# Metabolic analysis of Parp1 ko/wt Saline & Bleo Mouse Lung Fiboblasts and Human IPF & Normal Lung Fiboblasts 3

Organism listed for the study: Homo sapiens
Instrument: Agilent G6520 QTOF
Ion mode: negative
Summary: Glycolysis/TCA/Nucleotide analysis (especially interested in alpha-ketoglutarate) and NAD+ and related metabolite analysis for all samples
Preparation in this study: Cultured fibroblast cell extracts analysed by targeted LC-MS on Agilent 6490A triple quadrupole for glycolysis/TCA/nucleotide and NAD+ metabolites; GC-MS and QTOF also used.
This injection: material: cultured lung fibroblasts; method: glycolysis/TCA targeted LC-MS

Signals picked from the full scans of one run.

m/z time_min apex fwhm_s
1032.992 22.74 1.2e3 4
996.014 22.76 7.6e5 5
896.018 22.76 6.4e4 5
1176.236 22.76 1.3e4 7
283.264 22.76 8.1e3 9
1033.987 22.76 6.3e3 8
59.014 22.76 5.7e3 9
345.014 22.76 5.4e3 5
427.015 22.76 5.0e3 5
1046.007 22.76 5.0e3 5
603.959 22.76 4.8e3 5
796.022 22.76 4.7e3 5
867.001 22.76 3.1e3 5
1174.219 22.76 3.0e3 8
385.007 22.76 2.7e3 6
467.010 22.76 2.5e3 5
1148.206 22.76 2.5e3 4
549.012 22.76 2.4e3 4
256.235 22.76 2.3e3 13
952.019 22.76 2.2e3 4
305.245 22.76 2.2e3 7
1162.219 22.76 2.2e3 4
242.177 22.76 2.0e3 13
281.248 22.76 2.0e3 11
1186.151 22.76 1.9e3 5
1163.191 22.76 1.8e3 4
631.014 22.76 1.8e3 4
627.999 22.76 1.8e3 5
253.217 22.76 1.7e3 8
227.201 22.76 1.6e3 12
1190.250 22.76 1.6e3 5
924.044 22.76 1.5e3 4
713.015 22.76 1.5e3 5
213.015 22.76 1.2e3 6
507.000 22.78 1.3e3 16
284.267 22.83 2.1e3 13
896.016 22.89 4.3e4 4
796.019 22.89 3.3e3 7
467.006 22.89 2.1e3 10
116.970 22.89 1.7e3 16
171.140 22.89 1.7e3 7
113.022 22.89 1.6e3 15
425.002 22.89 1.6e3 13
1176.235 22.99 4.4e3 7
247.040 23.06 2.3e3 201
233.924 23.11 1.6e3 161
330.917 23.14 3.4e3 339
396.863 23.14 1.5e3 234
128.035 23.14 1.4e3 73
174.954 23.27 1.9e3 7
173.957 23.31 2.4e3 142
261.056 23.46 1.3e3 15
896.013 23.56 2.9e3 4
959.977 23.56 1.3e3 63
272.882 23.64 1.4e3 45
194.908 23.67 1.2e3 12
174.953 23.80 2.2e3 16
332.915 23.85 1.6e3 147
155.946 23.90 1.3e3 78
156.945 23.99 1.5e3 60
258.920 24.10 7.1e3 338
336.897 24.12 4.5e3 332
288.909 24.15 1.8e3 15
234.921 24.19 1.5e3 195
292.889 24.20 1.4e3 84
335.901 24.22 1.3e3 136
313.908 24.33 1.2e3 33
288.908 24.37 1.9e3 73
440.870 24.43 1.4e3 141
249.037 24.43 1.4e3 43
276.928 24.43 1.3e3 26
257.923 24.45 1.8e3 78
261.056 24.45 1.3e3 60
173.957 24.53 2.8e3 109
984.000 24.58 1.4e3 25
259.920 24.65 1.5e3 199
233.923 24.75 1.4e3 59
249.037 24.80 1.3e3 40
120.039 24.90 2.6e3 8
312.907 24.91 3.8e3 304
174.955 24.91 2.8e3 106
128.034 24.91 1.4e3 55
234.922 24.93 1.4e3 53
209.933 25.00 1.2e3 100
314.905 25.06 1.9e3 157
156.944 25.08 1.2e3 55
332.915 25.11 1.5e3 29
261.056 25.11 1.2e3 31
194.905 25.15 1.2e3 48
155.946 25.16 1.6e3 166
292.891 25.18 1.3e3 51
984.005 25.36 1.3e3 35
256.235 25.39 1.2e3 25
261.059 25.41 1.2e3 11
249.037 25.48 1.2e3 16
217.002 25.53 3.0e3 465
261.057 25.59 1.3e3 20
706.993 25.61 1.5e3 29
156.945 25.63 1.2e3 39
247.040 25.68 2.8e3 160
257.925 25.73 1.5e3 14
233.925 25.74 1.3e3 18
807.989 25.79 1.5e3 80
174.953 26.01 2.6e3 6
332.914 26.09 1.4e3 61
233.922 26.11 1.3e3 62
176.045 26.11 1.2e3 37
259.920 26.17 1.5e3 51
288.908 26.21 2.0e3 74
209.934 26.21 1.4e3 38
209.932 26.27 1.4e3 42
234.922 26.32 1.5e3 221
276.930 26.39 1.2e3 44
314.905 26.51 1.7e3 49
288.908 26.64 1.8e3 23
332.914 26.69 1.3e3 16
292.890 26.72 1.5e3 82
154.946 26.85 1.3e4 359
172.957 26.87 2.5e4 363
136.936 26.87 3.3e3 264
233.922 26.87 1.4e3 5
343.070 26.90 1.6e3 16
174.956 26.92 2.9e3 122
173.957 26.94 3.2e3 112
156.944 26.95 1.5e3 85
155.946 27.02 1.7e3 27
210.931 27.05 4.5e3 530
233.924 27.05 1.2e3 22
176.044 27.15 1.3e3 47
261.058 27.17 1.5e3 7
330.921 27.18 1.7e3 9
281.247 27.23 1.7e3 26
235.180 27.25 2.4e3 102
241.216 27.27 1.6e3 65
265.147 27.27 1.2e3 26
311.168 27.28 3.7e3 73
487.286 27.28 1.5e3 8
293.177 27.30 2.8e3 60
325.186 27.30 1.2e3 10
487.282 27.32 1.4e3 66
256.236 27.33 5.7e3 185
208.070 27.35 1.2e3 44
194.903 27.50 1.2e3 13
336.900 27.53 1.3e3 24
128.034 27.76 1.8e3 254
706.993 27.80 1.5e3 86
209.934 27.80 1.4e3 104
249.031 27.81 2.5e3 10
233.923 27.86 1.5e3 87
288.909 27.98 1.9e3 77
330.918 28.01 1.5e3 62
984.003 28.08 1.3e3 14
983.994 28.15 1.3e3 14
174.957 28.21 1.6e3 17
288.907 28.28 1.5e3 7
312.909 28.28 1.3e3 11
174.954 28.36 1.4e3 26
293.178 28.41 2.2e3 79
288.909 28.44 1.8e3 106
193.054 28.54 1.4e3 78
249.034 28.56 2.9e3 98
194.906 28.63 1.6e3 55
208.070 28.69 1.4e3 74
336.897 28.79 1.3e3 105
227.201 28.93 1.2e3 68
235.180 28.94 1.6e3 63
983.999 28.94 1.3e3 59
176.044 28.99 1.8e3 120
194.906 29.06 1.6e3 27
312.906 29.21 1.7e3 43
208.072 29.29 1.4e3 13
241.216 29.34 1.6e3 79
983.995 29.37 1.5e3 34
249.032 29.47 4.1e3 74
193.053 29.49 1.4e3 16
115.075 29.51 1.2e3 9
312.908 29.60 1.2e3 16
235.181 29.62 1.4e3 66
293.177 29.72 1.7e3 38
227.201 29.74 1.3e3 114
336.897 29.74 1.3e3 78
194.906 29.77 1.7e3 37
171.137 29.99 1.4e3 160
284.264 30.05 1.2e3 14
210.931 30.09 3.1e3 191
241.216 30.10 1.3e3 19
281.248 30.17 1.2e3 90
285.099 30.18 2.3e3 30
311.169 30.27 1.9e3 17
293.180 30.37 1.2e3 5
261.056 30.45 2.7e3 227
241.216 30.45 1.3e3 24
263.053 30.47 1.2e3 102
284.264 30.57 1.2e3 10
293.179 30.68 1.3e3 8
208.069 30.70 1.6e3 15
194.905 30.73 1.8e3 79
248.042 30.80 1.5e3 48
235.181 31.00 1.3e3 55
241.216 31.08 1.4e3 136
691.974 31.18 1.6e3 191
728.999 31.23 1.3e3 34
193.053 31.33 1.9e3 130
312.907 31.44 1.3e3 101
288.908 31.51 1.2e3 64
171.138 31.53 1.5e3 26
581.956 31.58 1.7e3 144
281.247 31.63 1.2e3 76
435.082 31.66 1.3e3 149
227.200 31.74 1.4e3 40
261.057 31.78 2.9e3 29
983.997 31.78 1.8e3 136
311.167 31.78 1.3e3 63
193.051 31.79 1.4e3 5
253.216 31.79 1.2e3 22
210.932 31.81 2.5e3 13
312.907 31.81 1.2e3 61
208.071 31.86 1.5e3 146
143.106 31.86 1.2e3 59
281.249 31.88 1.3e3 19
235.179 31.91 1.2e3 127
249.030 32.02 3.5e3 7
284.267 32.04 1.2e3 47
194.904 32.16 1.6e3 59
193.053 32.19 2.1e3 50
115.075 32.22 1.3e3 66
171.135 32.22 1.2e3 8
581.954 32.24 1.7e3 8
248.041 32.27 1.2e3 21
171.138 32.36 1.5e3 75
134.894 32.41 1.8e3 89
263.054 32.41 1.3e3 9
258.919 32.52 2.0e3 28
330.922 32.54 1.3e3 11
281.247 32.64 1.4e3 50
248.042 32.64 1.3e3 34
115.075 32.82 1.5e3 123
284.266 32.85 1.4e3 33
194.905 32.94 1.7e3 94
258.920 32.99 2.0e3 45
227.201 33.08 1.4e3 157
856.978 33.18 1.3e3 115
217.002 33.27 2.8e3 64
121.032 33.27 1.2e3 37
581.957 33.37 1.7e3 141
134.894 33.43 2.1e3 86
284.267 33.58 1.2e3 12
755.982 33.65 1.5e3 196
208.070 33.68 1.6e3 41
330.918 33.83 1.4e3 83
248.042 33.96 1.3e3 40
285.100 34.01 2.6e3 239
208.072 34.13 1.5e3 27
263.052 34.29 1.4e3 128
248.041 34.31 1.3e3 4
286.913 34.33 1.6e3 40
248.044 34.44 1.2e3 9
284.267 34.54 1.2e3 69
154.948 34.64 1.8e3 9
208.071 34.73 1.3e3 19
